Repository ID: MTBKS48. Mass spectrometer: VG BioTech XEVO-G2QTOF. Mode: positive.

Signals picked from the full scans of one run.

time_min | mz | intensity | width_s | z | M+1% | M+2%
10.95 | 371.098 | 7.3e2 | 2 | 1 | 40 | -
10.95 | 445.123 | 5.5e2 | 2 | - | - | -
10.95 | 986.602 | 5.0e2 | 1 | 1 | 75 | -
10.95 | 961.476 | 4.8e2 | 0 | - | - | -
10.95 | 251.050 | 4.4e2 | 1 | - | - | -
10.95 | 614.483 | 7.6e2 | 3 | 1 | 41 | -
10.95 | 782.586 | 6.5e2 | 1 | - | - | -
10.95 | 607.255 | 4.0e2 | 2 | - | - | -
10.95 | 149.045 | 3.9e2 | 1 | - | - | -
10.96 | 503.337 | 1.2e3 | 1 | - | - | -
10.96 | 371.262 | 5.1e2 | 1 | - | - | -
10.96 | 85.077 | 4.1e2 | 2 | - | - | -
10.96 | 333.296 | 3.9e2 | 1 | - | - | -
10.96 | 641.441 | 7.1e2 | 2 | 1 | 44 | -
10.96 | 598.433 | 6.3e2 | 1 | - | - | -
10.96 | 592.393 | 5.2e2 | 1 | - | - | -
10.96 | 609.268 | 4.6e2 | 1 | - | - | -
10.96 | 595.331 | 4.0e2 | 1 | - | - | -
10.96 | 623.287 | 6.6e2 | 1 | - | - | -
10.96 | 429.085 | 5.1e2 | 1 | - | - | -
10.96 | 421.339 | 4.6e2 | 1 | - | - | -
10.96 | 422.353 | 4.3e2 | 1 | - | - | -
10.96 | 602.440 | 1.0e3 | 1 | 1 | 53 | -
10.96 | 282.278 | 7.4e2 | 2 | - | - | -
10.96 | 704.514 | 7.4e2 | 1 | - | - | -
10.96 | 1007.516 | 7.1e2 | 1 | - | - | -
10.96 | 631.393 | 4.5e2 | 1 | - | - | -
10.96 | 796.520 | 4.4e2 | 1 | 1 | 75 | -
10.96 | 503.328 | 1.1e3 | 1 | - | - | -
10.96 | 591.389 | 1.0e3 | 2 | - | - | -
10.96 | 132.102 | 6.6e2 | 1 | - | - | -
10.96 | 101.071 | 5.0e2 | 2 | - | - | -
10.96 | 237.131 | 4.7e2 | 1 | - | - | -
10.97 | 782.558 | 1.0e3 | 2 | - | - | -
10.97 | 392.314 | 8.5e2 | 1 | - | - | -
10.97 | 942.577 | 7.6e2 | 1 | 1 | 62 | -
10.97 | 625.445 | 5.7e2 | 3 | - | - | -
10.97 | 479.351 | 4.9e2 | 2 | - | - | -
10.97 | 246.227 | 4.8e2 | 1 | - | - | -
10.97 | 613.480 | 4.6e2 | 1 | - | - | -
10.97 | 629.405 | 4.6e2 | 1 | - | - | -
10.97 | 650.437 | 4.6e2 | 2 | - | - | -
10.97 | 759.555 | 4.5e2 | 1 | - | - | -
10.97 | 962.502 | 4.3e2 | 1 | - | - | -
10.97 | 1023.529 | 3.9e2 | 2 | - | - | -
10.97 | 699.420 | 7.3e2 | 2 | - | - | -
10.97 | 109.102 | 6.8e2 | 2 | - | - | -
10.97 | 706.523 | 4.9e2 | 2 | - | - | -
10.97 | 715.486 | 4.8e2 | 2 | - | - | -
10.97 | 223.168 | 4.7e2 | 1 | - | - | -
10.97 | 543.377 | 4.6e2 | 1 | - | - | -
10.97 | 231.174 | 4.6e2 | 1 | - | - | -
10.97 | 570.458 | 9.2e2 | 3 | - | - | -
10.97 | 267.268 | 9.2e2 | 4 | - | - | -
10.97 | 280.262 | 8.0e2 | 1 | - | - | -
10.97 | 609.263 | 6.2e2 | 0 | 1 | 52 | -
10.97 | 135.117 | 6.0e2 | 1 | - | - | -
10.97 | 419.325 | 5.4e2 | 1 | - | - | -
10.97 | 161.133 | 4.7e2 | 2 | - | - | -
10.97 | 159.117 | 4.5e2 | 3 | - | - | -
10.97 | 975.536 | 4.4e2 | 3 | - | - | -
10.97 | 658.502 | 4.0e2 | 1 | - | - | -
10.97 | 554.461 | 7.8e2 | 3 | - | - | -
10.97 | 986.589 | 7.7e2 | 1 | - | - | -
10.97 | 635.423 | 7.3e2 | 2 | - | - | -
10.97 | 824.548 | 7.2e2 | 1 | - | - | -
10.97 | 818.463 | 5.7e2 | 1 | - | - | -
10.97 | 643.456 | 5.2e2 | 2 | - | - | -
10.97 | 149.133 | 4.8e2 | 2 | - | - | -
10.97 | 151.147 | 4.4e2 | 1 | - | - | -
10.97 | 817.441 | 1.0e3 | 2 | - | - | -
10.97 | 320.259 | 1.0e3 | 2 | - | - | -
10.97 | 333.149 | 8.5e2 | 2 | - | - | -
10.97 | 603.424 | 8.3e2 | 2 | - | - | -
10.97 | 745.484 | 7.1e2 | 2 | - | - | -
10.97 | 679.422 | 5.0e2 | 1 | - | - | -
10.97 | 585.431 | 4.6e2 | 2 | - | - | -
10.97 | 954.612 | 4.1e2 | 1 | - | - | -
10.97 | 352.331 | 4.1e2 | 1 | - | - | -
10.97 | 173.134 | 3.9e2 | 1 | - | - | -
10.98 | 547.375 | 8.6e2 | 1 | - | - | -
10.98 | 123.117 | 8.1e2 | 2 | - | - | -
10.98 | 635.409 | 7.8e2 | 1 | - | - | -
10.98 | 603.434 | 7.5e2 | 2 | - | - | -
10.98 | 137.132 | 6.3e2 | 1 | - | - | -
10.98 | 195.138 | 5.3e2 | 2 | - | - | -
10.98 | 289.216 | 5.1e2 | 1 | - | - | -
10.98 | 338.341 | 4.9e2 | 1 | - | - | -
10.98 | 643.395 | 4.3e2 | 2 | - | - | -
10.98 | 621.267 | 4.2e2 | 1 | - | - | -
10.98 | 187.151 | 4.1e2 | 2 | - | - | -
10.98 | 661.488 | 1.0e3 | 2 | - | - | -
10.98 | 223.171 | 6.6e2 | 1 | - | - | -
10.98 | 349.238 | 6.5e2 | 1 | - | - | -
10.98 | 554.454 | 5.8e2 | 1 | - | - | -
10.98 | 580.406 | 5.6e2 | 2 | - | - | -
10.98 | 165.127 | 4.5e2 | 2 | - | - | -
10.98 | 147.117 | 4.4e2 | 1 | - | - | -
10.98 | 209.158 | 4.2e2 | 2 | - | - | -
10.98 | 399.269 | 4.1e2 | 1 | - | - | -
10.98 | 392.273 | 4.1e2 | 1 | - | - | -
10.98 | 187.148 | 4.0e2 | 2 | - | - | -
10.98 | 335.241 | 4.0e2 | 1 | - | - | -
10.98 | 190.958 | 9.2e2 | 4 | - | - | -
10.98 | 196.064 | 9.2e2 | 2 | - | - | -
10.98 | 818.440 | 6.8e2 | 2 | - | - | -
10.98 | 511.439 | 5.8e2 | 3 | - | - | -
10.98 | 650.418 | 5.7e2 | 1 | - | - | -
10.98 | 509.402 | 5.5e2 | 2 | - | - | -
10.98 | 436.297 | 5.2e2 | 2 | - | - | -
10.98 | 745.496 | 4.7e2 | 1 | - | - | -
10.98 | 598.485 | 4.6e2 | 2 | - | - | -
10.98 | 237.182 | 4.3e2 | 1 | - | - | -
10.98 | 119.086 | 4.0e2 | 2 | - | - | -
10.98 | 619.429 | 1.1e3 | 2 | - | - | -
10.98 | 417.277 | 1.1e3 | 1 | - | - | -
10.98 | 634.417 | 9.3e2 | 3 | - | - | -
10.98 | 209.154 | 8.6e2 | 1 | - | - | -
10.98 | 609.273 | 7.9e2 | 1 | - | - | -
10.98 | 818.454 | 7.8e2 | 1 | - | - | -
10.98 | 333.155 | 7.3e2 | 1 | - | - | -
10.98 | 656.375 | 6.3e2 | 1 | - | - | -
10.98 | 565.404 | 6.2e2 | 2 | - | - | -
10.98 | 672.429 | 5.6e2 | 1 | - | - | -
10.98 | 173.130 | 4.9e2 | 2 | - | - | -
10.98 | 191.145 | 4.6e2 | 2 | - | - | -
10.98 | 847.448 | 4.5e2 | 1 | - | - | -
10.98 | 961.497 | 4.3e2 | 1 | - | - | -
10.98 | 627.279 | 4.1e2 | 1 | - | - | -
10.98 | 664.422 | 4.1e2 | 2 | - | - | -
10.98 | 261.219 | 1.0e3 | 2 | - | - | -
10.98 | 243.210 | 6.8e2 | 1 | - | - | -
10.98 | 418.282 | 5.7e2 | 1 | - | - | -
10.98 | 125.060 | 5.7e2 | 1 | - | - | -
10.98 | 277.215 | 5.6e2 | 2 | - | - | -
10.98 | 579.387 | 5.4e2 | 2 | - | - | -
10.98 | 199.150 | 5.2e2 | 1 | - | - | -
10.98 | 627.455 | 4.3e2 | 1 | - | - | -
10.98 | 133.101 | 4.3e2 | 2 | - | - | -
10.98 | 145.101 | 4.2e2 | 2 | - | - | -
10.98 | 757.554 | 1.0e3 | 1 | - | - | -
10.98 | 299.202 | 8.9e2 | 2 | - | - | -
10.98 | 283.263 | 7.2e2 | 2 | - | - | -
10.98 | 378.330 | 5.9e2 | 1 | - | - | -
10.98 | 570.448 | 5.6e2 | 1 | - | - | -
10.98 | 335.151 | 4.9e2 | 1 | - | - | -
10.98 | 104.107 | 4.8e2 | 2 | - | - | -
10.98 | 379.269 | 4.5e2 | 1 | - | - | -
10.98 | 665.400 | 4.2e2 | 3 | - | - | -
10.98 | 610.364 | 4.2e2 | 1 | - | - | -
10.98 | 527.430 | 3.9e2 | 2 | - | - | -
10.99 | 661.409 | 1.1e3 | 2 | - | - | -
10.99 | 584.413 | 9.8e2 | 1 | - | - | -
10.99 | 655.400 | 9.2e2 | 1 | 1 | 48 | -
10.99 | 647.417 | 7.4e2 | 1 | - | - | -
10.99 | 221.153 | 7.3e2 | 2 | - | - | -
10.99 | 632.398 | 5.7e2 | 1 | - | - | -
10.99 | 365.247 | 5.4e2 | 2 | - | - | -
10.99 | 627.401 | 4.7e2 | 1 | - | - | -
10.99 | 631.420 | 4.5e2 | 2 | - | - | -
10.99 | 149.095 | 4.0e2 | 2 | - | - | -
10.99 | 646.428 | 8.1e2 | 1 | - | - | -
10.99 | 613.269 | 6.3e2 | 2 | - | - | -
10.99 | 102.128 | 6.0e2 | 1 | - | - | -
10.99 | 942.584 | 4.9e2 | 0 | - | - | -
10.99 | 338.345 | 4.7e2 | 1 | - | - | -
10.99 | 699.420 | 4.2e2 | 2 | - | - | -
10.99 | 378.258 | 7.4e2 | 1 | - | - | -
10.99 | 614.396 | 5.6e2 | 2 | - | - | -
10.99 | 289.184 | 4.8e2 | 1 | - | - | -
10.99 | 782.543 | 4.8e2 | 1 | - | - | -
10.99 | 121.101 | 4.6e2 | 2 | - | - | -
10.99 | 409.281 | 4.1e2 | 1 | - | - | -
10.99 | 548.364 | 4.0e2 | 3 | - | - | -
10.99 | 1008.531 | 7.8e2 | 3 | 1 | 50 | -
10.99 | 646.404 | 7.4e2 | 2 | - | - | -
10.99 | 649.402 | 7.0e2 | 1 | - | - | -
10.99 | 671.382 | 6.3e2 | 2 | - | - | -
10.99 | 563.386 | 6.1e2 | 1 | - | - | -
10.99 | 661.397 | 5.9e2 | 1 | - | - | -
10.99 | 171.150 | 5.5e2 | 2 | - | - | -
10.99 | 679.442 | 5.5e2 | 1 | - | - | -
10.99 | 315.193 | 4.8e2 | 2 | - | - | -
10.99 | 423.381 | 4.6e2 | 1 | - | - | -
10.99 | 649.410 | 8.2e2 | 2 | - | - | -
10.99 | 383.251 | 5.4e2 | 1 | - | - | -
10.99 | 673.399 | 4.9e2 | 2 | - | - | -
10.99 | 591.403 | 4.5e2 | 1 | - | - | -
10.99 | 443.333 | 4.1e2 | 1 | - | - | -
11.00 | 1008.553 | 5.8e2 | 1 | - | - | -
11.00 | 527.439 | 4.4e2 | 2 | - | - | -
11.00 | 438.377 | 1.1e3 | 1 | - | - | -
11.00 | 631.402 | 9.8e2 | 2 | - | - | -
11.00 | 588.407 | 4.8e2 | 1 | - | - | -
11.00 | 282.280 | 4.1e2 | 1 | - | - | -
11.00 | 548.370 | 5.1e2 | 1 | - | - | -
11.00 | 587.395 | 5.1e2 | 1 | - | - | -
11.00 | 619.440 | 5.0e2 | 1 | - | - | -
11.00 | 672.417 | 4.6e2 | 2 | - | - | -
11.00 | 465.374 | 8.2e2 | 1 | - | - | -
